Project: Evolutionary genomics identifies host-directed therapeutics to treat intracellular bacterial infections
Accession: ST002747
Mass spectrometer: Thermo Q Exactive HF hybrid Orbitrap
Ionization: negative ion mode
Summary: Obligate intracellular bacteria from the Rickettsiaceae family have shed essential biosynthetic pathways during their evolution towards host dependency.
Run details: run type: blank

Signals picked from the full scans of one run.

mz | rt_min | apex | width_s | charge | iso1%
404.284 | 4.70 | 8.0e4 | 3 | - | -
655.422 | 4.71 | 2.4e5 | 4 | 1 | 44
239.129 | 4.71 | 8.2e4 | 6 | - | -
331.000 | 4.71 | 8.1e4 | 9 | - | -
700.502 | 4.71 | 7.6e4 | 16 | - | -
301.788 | 4.71 | 1.4e5 | 4 | - | -
485.309 | 4.71 | 8.5e4 | 4 | - | -
291.008 | 4.72 | 1.2e5 | 27 | - | -
817.294 | 4.73 | 2.1e5 | 3 | - | -
439.379 | 4.73 | 2.2e5 | 19 | 1 | 35
868.290 | 4.74 | 9.3e4 | 3 | - | -
387.026 | 4.74 | 9.2e4 | 17 | - | -
416.022 | 4.75 | 1.3e5 | 3 | - | -
789.550 | 4.75 | 8.4e4 | 8 | - | -
742.305 | 4.75 | 2.6e5 | 3 | 1 | 38
725.290 | 4.75 | 1.3e5 | 2 | - | -
766.316 | 4.75 | 1.2e5 | 2 | - | -
774.531 | 4.75 | 1.0e5 | 8 | - | -
728.290 | 4.76 | 1.5e5 | 3 | - | -
507.478 | 4.76 | 7.2e4 | 6 | - | -
788.546 | 4.76 | 1.9e5 | 10 | - | -
757.315 | 4.76 | 1.6e5 | 4 | 1 | 60
623.490 | 4.76 | 7.4e4 | 2 | - | -
768.357 | 4.77 | 1.8e5 | 6 | - | -
780.357 | 4.77 | 1.7e5 | 5 | - | -
754.339 | 4.77 | 1.1e5 | 3 | - | -
465.325 | 4.77 | 1.0e5 | 8 | - | -
773.311 | 4.77 | 9.5e4 | 4 | - | -
397.332 | 4.77 | 6.9e4 | 2 | - | -
301.793 | 4.78 | 2.1e5 | 2 | - | -
712.294 | 4.78 | 1.7e5 | 4 | - | -
702.266 | 4.78 | 1.1e5 | 3 | - | -
381.374 | 4.78 | 1.1e5 | 10 | - | -
366.993 | 4.78 | 8.9e4 | 10 | - | -
782.373 | 4.78 | 2.6e5 | 4 | - | -
358.995 | 4.78 | 1.6e5 | 45 | - | -
769.360 | 4.78 | 7.6e4 | 5 | - | -
664.274 | 4.79 | 1.4e5 | 5 | 1 | 40
722.240 | 4.79 | 1.3e5 | 3 | - | -
440.998 | 4.79 | 1.0e5 | 5 | - | -
709.295 | 4.79 | 9.0e4 | 3 | - | -
391.304 | 4.79 | 8.2e4 | 5 | - | -
618.288 | 4.79 | 8.1e4 | 3 | - | -
438.294 | 4.79 | 7.7e4 | 10 | - | -
727.269 | 4.80 | 1.2e5 | 4 | - | -
667.551 | 4.80 | 1.1e5 | 10 | - | -
766.343 | 4.80 | 7.7e4 | 4 | - | -
393.284 | 4.80 | 1.5e5 | 5 | - | -
378.153 | 4.80 | 8.3e4 | 5 | - | -
440.310 | 4.80 | 6.8e4 | 2 | - | -
781.357 | 4.81 | 8.5e4 | 5 | - | -
295.264 | 4.81 | 6.8e4 | 6 | - | -
301.792 | 4.82 | 1.9e5 | 1 | - | -
760.515 | 4.82 | 1.6e5 | 12 | - | -
503.334 | 4.82 | 1.0e5 | 4 | - | -
798.368 | 4.83 | 1.2e5 | 8 | - | -
421.330 | 4.83 | 1.4e5 | 4 | - | -
701.512 | 4.83 | 1.0e5 | 15 | - | -
256.083 | 4.83 | 7.2e4 | 8 | - | -
885.551 | 4.84 | 2.3e5 | 4 | 1 | 64
894.207 | 4.84 | 2.1e5 | 4 | 1 | 80
593.161 | 4.84 | 7.5e4 | 7 | - | -
584.300 | 4.84 | 7.2e4 | 3 | - | -
761.518 | 4.84 | 8.6e4 | 9 | - | -
223.028 | 4.85 | 1.4e5 | 3 | - | -
239.059 | 4.85 | 1.1e5 | 3 | - | -
789.549 | 4.86 | 8.2e4 | 4 | - | -
668.517 | 4.86 | 9.7e4 | 3 | - | -
337.206 | 4.87 | 6.7e4 | 9 | - | -
717.248 | 4.88 | 2.4e5 | 3 | 1 | 32
1096.277 | 4.88 | 1.5e5 | 3 | 1 | 41
714.274 | 4.88 | 8.2e4 | 3 | - | -
299.006 | 4.88 | 6.7e4 | 7 | - | -
817.293 | 4.89 | 1.8e5 | 4 | - | -
764.363 | 4.90 | 2.9e5 | 3 | 1 | 33
737.330 | 4.90 | 2.4e5 | 3 | - | -
754.341 | 4.90 | 8.8e4 | 3 | - | -
827.359 | 4.90 | 8.5e4 | 3 | - | -
788.328 | 4.90 | 8.0e4 | 3 | 1 | 49
757.317 | 4.91 | 2.2e5 | 3 | - | -
434.309 | 4.91 | 1.3e5 | 4 | - | -
748.515 | 4.91 | 9.5e4 | 7 | - | -
818.297 | 4.91 | 9.0e4 | 3 | - | -
738.334 | 4.91 | 8.3e4 | 3 | - | -
440.998 | 4.91 | 7.9e4 | 16 | - | -
758.366 | 4.91 | 7.2e4 | 2 | - | -
868.290 | 4.91 | 6.9e4 | 3 | - | -
440.310 | 4.91 | 6.8e4 | 16 | - | -
373.010 | 4.92 | 1.6e5 | 29 | - | -
404.310 | 4.92 | 7.8e4 | 5 | - | -
758.320 | 4.92 | 6.9e4 | 3 | - | -
756.321 | 4.92 | 1.0e5 | 3 | - | -
740.326 | 4.92 | 7.9e4 | 4 | - | -
770.337 | 4.93 | 2.2e5 | 3 | 1 | 41
689.537 | 4.93 | 6.9e4 | 10 | - | -
301.795 | 4.94 | 1.1e5 | 3 | - | -
248.973 | 4.95 | 7.9e4 | 25 | - | -
443.338 | 4.96 | 6.9e4 | 14 | - | -
298.247 | 4.96 | 6.9e4 | 8 | - | -
696.300 | 4.96 | 1.3e5 | 3 | - | -
